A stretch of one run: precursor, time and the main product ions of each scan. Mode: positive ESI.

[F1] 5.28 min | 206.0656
25-100% | 147.0426 196.1094 163.1007 147.1297 204.0479 148.0942 149.1366 95.0905 127.0273

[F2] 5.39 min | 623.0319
0-25% | 393.9703 475.9931 455.9865 413.9754 415.9727 331.9535 541.0087 351.9592 457.9822 289.9436 287.9481 290.9268 353.9579 391.9730 269.9360 291.9360 478.9888 373.9646 395.9653 352.9442 559.0175 125.9945 411.9795 274.9303
25-100% | 540.0055 623.0312 477.9888 558.0170

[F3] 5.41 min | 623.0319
0-25% | 393.9707 475.9926 455.9877 413.9758 415.9707 331.9532 541.0052 457.9817 351.9594 289.9433 373.9661 290.9286 291.9379 395.9644 353.9536 333.9524 478.9860 287.9496 125.9954 311.9465 309.9513 559.0172 329.9622 371.9696
25-100% | 540.0056 623.0324 477.9886 558.0164

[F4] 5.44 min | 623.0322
0-25% | 393.9678 455.9867 475.9934 413.9749 331.9536 415.9702 541.0082 351.9600 289.9424 457.9814 353.9553 395.9654 291.9390 333.9488 478.9837 373.9624 287.9441 245.9367 391.9719 290.9269
25-100% | 540.0054 623.0321 477.9879 558.0157

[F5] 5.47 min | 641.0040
25-100% | 602.0270 582.0212 324.7818 591.9410 485.4441 393.9941 458.0476 308.1874 601.8470 173.0458

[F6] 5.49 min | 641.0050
0-25% | 603.0248 434.8621 477.9959 350.8203 535.4929 560.8445
25-100% | 602.0316 189.1161 336.1191 622.0189 166.1287 581.2114 175.0391

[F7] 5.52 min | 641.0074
0-25% | 237.0356 518.0019 641.0060 639.1080
25-100% | 602.0161 603.0237

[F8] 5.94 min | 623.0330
0-25% | 475.9922 455.9864 413.9779 415.9716 331.9545 541.0073 351.9605 289.9446 457.9809 269.9369 353.9546 329.9581 291.9387 373.9657 287.9461 478.9880 395.9619 391.9742 274.9333 292.9243 290.9262 559.0168 333.9490
25-100% | 540.0061 623.0320 477.9881 558.0182 393.9706

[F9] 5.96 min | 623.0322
0-25% | 393.9695 475.9936 455.9874 415.9720 413.9759 331.9529 351.9594 541.0081 289.9429 125.9957 291.9365 353.9571 287.9477 457.9828 269.9386 290.9250 478.9826 352.9471 333.9488 373.9661 559.0204 247.9329 395.9678 329.9582
25-100% | 540.0056 623.0328 477.9888 558.0168

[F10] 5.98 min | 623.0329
0-25% | 455.9865 331.9540 413.9765 415.9745 541.0104 351.9585 289.9418 353.9559 457.9829 287.9478 311.9464 269.9369 478.9868 395.9659 559.0193 373.9650 329.9596 291.9374 245.9380 290.9275 274.9333 349.9640
25-100% | 540.0061 623.0330 477.9888 558.0183 393.9698 475.9948

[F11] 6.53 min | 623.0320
0-25% | 393.9709 455.9866 475.9911 415.9711 413.9743 331.9523 541.0068 351.9586 457.9824 289.9431 291.9415 287.9478 353.9551 373.9625 329.9569 333.9489 559.0179 349.9614 125.9963 290.9269 269.9389 311.9476 395.9633 245.9360
25-100% | 540.0061 623.0332 477.9901 558.0164

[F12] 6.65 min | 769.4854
0-25% | 395.2600 282.1772 197.1304 652.3505 283.1852 169.1364 769.4951 258.1201 765.6498 109.1097 195.0147 310.2155 734.4749 147.0560 704.3395 236.1589 249.1098 431.2206 535.2769 695.4850 367.1052 453.3572 198.1270 340.2256 472.3224
25-100% | 184.0766

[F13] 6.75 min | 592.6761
0-25% | 181.0893 164.9299 217.1289
25-100% | 592.6729

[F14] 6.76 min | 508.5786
0-25% | 256.3025 95.0940 159.9725 263.2056 165.0603 197.0195 232.0178 261.0305 194.0307
25-100% | 508.5791

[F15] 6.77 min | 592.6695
0-25% | 590.6682 554.1367 95.0565 551.0216 258.1469
25-100% | 592.6722

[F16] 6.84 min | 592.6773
0-25% | 243.1017 589.3718 184.0801 187.1133 359.9475 590.6348 173.1311 524.2700 189.0719 295.1053 192.0259
25-100% | 592.6746

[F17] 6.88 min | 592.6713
0-25% | 184.0693 492.0221 202.1489 323.9086 549.0294 258.1794 284.3295
25-100% | 592.6740

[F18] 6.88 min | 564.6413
0-25% | 299.1688 211.2044 392.3065 121.0991 284.3340 102.0908 312.3670 184.0750 236.1491 222.0373 230.0394 267.2617 300.0588
25-100% | 564.6412

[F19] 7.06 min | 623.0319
0-25% | 393.9694 475.9950 455.9865 413.9761 415.9729 331.9540 541.0062 351.9602 457.9826 289.9441 291.9400 125.9952 287.9470 478.9803 333.9448 247.9325 373.9663 353.9558 269.9357 395.9682 290.9269 311.9467 329.9559 559.0217
25-100% | 540.0054 623.0322 477.9892 558.0165

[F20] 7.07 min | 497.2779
0-25% | 386.1714 385.1502 442.2210 253.0386 494.5539 182.8935 268.2920 308.8744 404.1713 244.8607 206.8996 295.1568 479.0694
25-100% | 497.2777 441.2198

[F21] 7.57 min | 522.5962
0-25% | 268.2946 520.5704 165.0353 180.1760 267.2496 218.9183 403.2896 383.2624 292.1942 192.0446 263.1245
25-100% | 522.5923

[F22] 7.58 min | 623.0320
0-25% | 475.9927 393.9714 455.9878 413.9774 331.9509 415.9710 351.9610 541.0076 457.9820 289.9429 620.7100 269.9340 373.9609 333.9503 395.9647 559.0220 478.9890 290.9292 291.9395 287.9487 349.9633 352.9437 311.9457 329.9572
25-100% | 540.0054 623.0322 477.9876 558.0181

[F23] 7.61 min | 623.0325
0-25% | 475.9918 393.9685 413.9770 455.9885 331.9552 415.9701 541.0078 351.9582 353.9564 289.9430 457.9808 269.9359 620.7065 559.0123 291.9366 395.9656 287.9469 204.9743 333.9500 349.9655 478.9950 371.9673 290.9280 373.9634
25-100% | 540.0063 623.0333 477.9892 558.0176

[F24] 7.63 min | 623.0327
0-25% | 455.9870 415.9711 331.9539 413.9759 541.0080 351.9588 457.9811 289.9473 478.9848 395.9660 329.9595 620.7017 353.9551 287.9489 269.9389 291.9406 290.9240 333.9486 373.9640 559.0203 411.9787 274.9361
25-100% | 540.0064 623.0328 477.9885 558.0176 475.9930 393.9699

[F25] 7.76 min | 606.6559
0-25% | 267.2722 296.3314 604.6313 95.0915 352.3913 471.2255 590.6618 254.2951 175.0028 391.1946 283.1947 399.2464 297.1924 576.6542 589.6337 323.3280 548.6049 274.1523 404.9287 604.5797
25-100% | 606.6600

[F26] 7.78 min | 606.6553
0-25% | 323.3210 267.2729 296.3318 184.8869 184.0686 604.6425 352.4024 365.0894 590.6486 324.3321 153.1261 353.3926 155.0163 440.9460
25-100% | 606.6567

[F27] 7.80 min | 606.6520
0-25% | 323.3276 267.2678 340.3945 585.3506 115.0934 296.3233 352.3895 107.0595 268.2636 297.3235 246.9664 356.3858
25-100% | 606.6572

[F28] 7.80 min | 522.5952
0-25% | 239.2373 520.5806 268.2981 296.3297 272.3021 242.2847 97.1051 240.2413 367.7944 202.9776 163.0435 211.0983 371.8084 219.2145
25-100% | 522.5956

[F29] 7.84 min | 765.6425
0-25% | 185.0791 577.5117 765.6497 236.1512 578.5218 502.4055 186.0782 500.3847 498.3813 125.0033 503.4056 265.2524 109.1061 164.0110 501.3909 95.0907
25-100% | 184.0756

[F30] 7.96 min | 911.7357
0-25% | 184.0760 785.6159 207.0961 305.9766 306.9810 782.6096 527.3693 578.5314 911.7313 794.6207 855.7346 786.6480 377.1532 299.1737 501.3642 478.3525 789.4618 155.1787 599.4862 630.4602 457.3279 365.2256 653.3708 782.6573 199.1061 449.2795
25-100% | 783.6202 784.6125

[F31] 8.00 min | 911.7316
0-25% | 305.9836 911.7380 184.0711 527.3714 782.5835 184.0873 766.4960 303.9934 306.9829 599.3889 629.4471 529.3919 788.4839 319.1541 208.0998 295.1171 121.1032 501.3310 615.4372 107.0970 502.3782 785.5725 785.6292 335.2244 738.4175 242.1448
25-100% | 783.6105 784.6135

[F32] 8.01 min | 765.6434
0-25% | 765.6481 502.4087 185.0773 577.5129 236.1488 578.5235 186.0776 500.3990 498.3743 503.4099 484.3959
25-100% | 184.0748

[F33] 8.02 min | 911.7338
0-25% | 527.3696 184.0741 577.5222 355.1960 440.2506 307.9801 501.3499 185.0740 270.1470 782.6136 573.3770 146.9828 785.6392 785.5839 893.7077 536.6283 683.4786 738.4266 599.5110 781.6050 528.3875 684.4852 195.1057 259.2032 808.5959
25-100% | 783.6140 305.9822 784.6143

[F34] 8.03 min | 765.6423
0-25% | 577.5186 185.0790 502.4079 765.6464 500.3968 236.1516 186.0834 498.3771 578.5193 125.0044 503.4043 480.3752 579.5311
25-100% | 184.0754

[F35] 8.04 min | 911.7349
0-25% | 184.0743 785.6167 527.3837 306.9806 146.9820 355.2000 501.3412 247.1308 270.1439 207.1022 259.2075 282.1791 461.2988 110.1093 823.6378 599.3745 641.5015 356.2282 782.6123 783.6943 453.3060 350.1949 505.3877 389.2286 149.1336
25-100% | 783.6092 305.9786 784.6188

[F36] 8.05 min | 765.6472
0-25% | 185.0770 502.4062 236.1499 765.6544 577.5184 578.5168 500.3943 186.0793 503.4126 498.3801 501.3977 499.3845 109.1059 484.3984
25-100% | 184.0748

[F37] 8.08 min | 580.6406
0-25% | 268.2628 563.6198 296.3281 295.2958 324.3531 191.1509 252.2720 296.2982 563.6575 117.0959 562.6242 298.3175 219.0932 273.3134 281.2955 323.3277 120.0963 578.3362 138.9146 285.3246 564.5652 190.9269 282.3117 447.2365
25-100% | 580.6431 578.6291

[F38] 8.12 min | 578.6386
25-100% | 576.6532 295.2931 270.3148 119.0925 296.3231 300.3235 239.2513 95.0899 326.3769 312.3637 184.8951 241.0031 218.0195 165.0983 389.2540 543.4228 284.3327 562.5598 111.1253 171.1189 121.1052 294.3133 191.1075 369.9712 408.3414

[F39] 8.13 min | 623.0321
0-25% | 393.9713 620.7058 455.9897 475.9906 415.9703 541.0070 413.9771 331.9554 351.9601 289.9433 457.9810 353.9571 287.9486 247.9331 373.9621 395.9652 559.0239 290.9273 329.9586 309.9484 391.9746 274.9330 269.9412
25-100% | 540.0046 623.0320 558.0187 477.9887

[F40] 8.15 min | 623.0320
0-25% | 393.9696 475.9918 620.7043 455.9866 413.9792 415.9719 331.9522 541.0084 351.9585 289.9429 353.9539 291.9402 457.9803 329.9574 125.9963 269.9390 395.9659 352.9475 391.9825 290.9270 333.9485 292.9263 204.9774 349.9612
25-100% | 540.0061 623.0333 477.9882 558.0153

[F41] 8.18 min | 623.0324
0-25% | 393.9705 455.9859 620.7034 415.9724 541.0071 331.9525 351.9581 413.9735 289.9433 291.9370 457.9859 269.9375 395.9612 559.0189 287.9475 371.9680 478.9885 349.9661 373.9596 353.9548 311.9481 329.9568
25-100% | 540.0076 623.0327 477.9878 558.0152 475.9923

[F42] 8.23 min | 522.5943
0-25% | 520.5729 268.2988 270.3130 296.3367 296.3034 284.3332 239.2387 242.2887 267.2663 271.3206 297.3256 301.0031 205.0537 506.5466 239.0936 408.8020 128.1623
25-100% | 522.5950

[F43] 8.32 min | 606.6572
0-25% | 323.3338 267.2655 604.6768 352.3887 296.3358 590.6555 340.3886 107.9698 298.3417 215.1255 298.2870 109.1064 184.0736 297.3304 169.1968 353.3342 294.3202 179.1176 588.6661 325.3614 197.1183 270.3136 353.4052
25-100% | 606.6551

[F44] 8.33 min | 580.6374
0-25% | 296.3249 323.3274 267.2701 562.6295 268.3094 96.0987 299.2964 577.6299 270.3202 135.1094 295.3172 352.3859 227.1516 558.3087 411.1043 560.5924 323.2948 313.3633 563.5920 284.3291 286.9836
25-100% | 578.6554 580.6373

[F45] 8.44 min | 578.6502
0-25% | 576.6398 352.3928 270.3199 267.2708 239.2317 324.3640 296.3275 327.3795 312.3675 326.3740 562.6001 297.3411 325.3732 298.3422 437.1898 492.4131 356.3841 272.3177 562.6394 324.3241 268.2982 272.2855 353.3903 419.3019 576.4648
25-100% | 578.6526

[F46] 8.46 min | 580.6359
0-25% | 324.3632 352.3898 296.3365 295.2981 268.3001 240.2434 562.6407 577.6622 267.2675 578.5096 323.3274 326.3737 269.2940 578.3805 326.3469 268.2690 353.4042 95.0958 284.3044 284.3355 289.2864 563.6354 298.3361 170.1911 325.3689 322.3406
25-100% | 578.6554 580.6389

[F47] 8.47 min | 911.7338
0-25% | 306.9817 785.6195 184.0747 501.3530 577.5224 781.6013 207.1007 782.6091 527.3773 911.7217 578.5161 528.3778 599.3987 307.9846 600.5087 909.5097 573.3820 104.1125 630.4366 783.5099 502.3582 317.2087 600.3950 669.4955 277.2248
25-100% | 783.6089 305.9798 784.6153

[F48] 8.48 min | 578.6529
0-25% | 576.6454 324.3609 326.3745 295.3035 270.3152 267.2681 563.6168 271.3214 282.3045 562.6230 328.3642 352.3670 268.2934 272.2836 284.3314 352.3935 224.1211 383.1938 308.2766 299.3115 341.3918 323.3271 285.3434 340.4010 576.5052 296.2915
25-100% | 578.6497 296.3337

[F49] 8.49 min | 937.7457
0-25% | 811.6417 527.3696 195.0022 768.5403 207.0981 807.6189 808.6467 808.6027 599.4007 168.1291 276.2079 471.3281 200.9539 261.1846 333.2583 249.1900 653.3712 368.2578 812.6587 573.4482 137.0204 501.3038 712.4367 131.0901 164.0044
25-100% | 809.6257 810.6339 184.0761

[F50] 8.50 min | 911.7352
0-25% | 306.9841 911.7383 785.6230 207.0993 501.3528 307.9844 527.3667 184.0757 782.5986 781.6004 599.5038 908.5087 577.5139 528.3763 573.3791 786.6219 578.5341 305.1390 260.9206 149.1364 599.3940 600.5023 461.3578 104.1122 123.1204
25-100% | 783.6138 305.9796 784.6200

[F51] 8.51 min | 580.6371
0-25% | 324.3675 109.1112 352.3947 296.3307 577.6442 296.3055 268.2959 297.3377 284.3321 326.3864 325.3694 340.3844 300.3256 562.6036 199.1516 312.3556 99.0893 295.3015 95.0891 327.3728 356.3933 563.6453 107.0877 149.1219 299.2936 450.4640
25-100% | 578.6581 580.6404

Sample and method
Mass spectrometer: maXis
Sample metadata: run type: pooled QC
Study: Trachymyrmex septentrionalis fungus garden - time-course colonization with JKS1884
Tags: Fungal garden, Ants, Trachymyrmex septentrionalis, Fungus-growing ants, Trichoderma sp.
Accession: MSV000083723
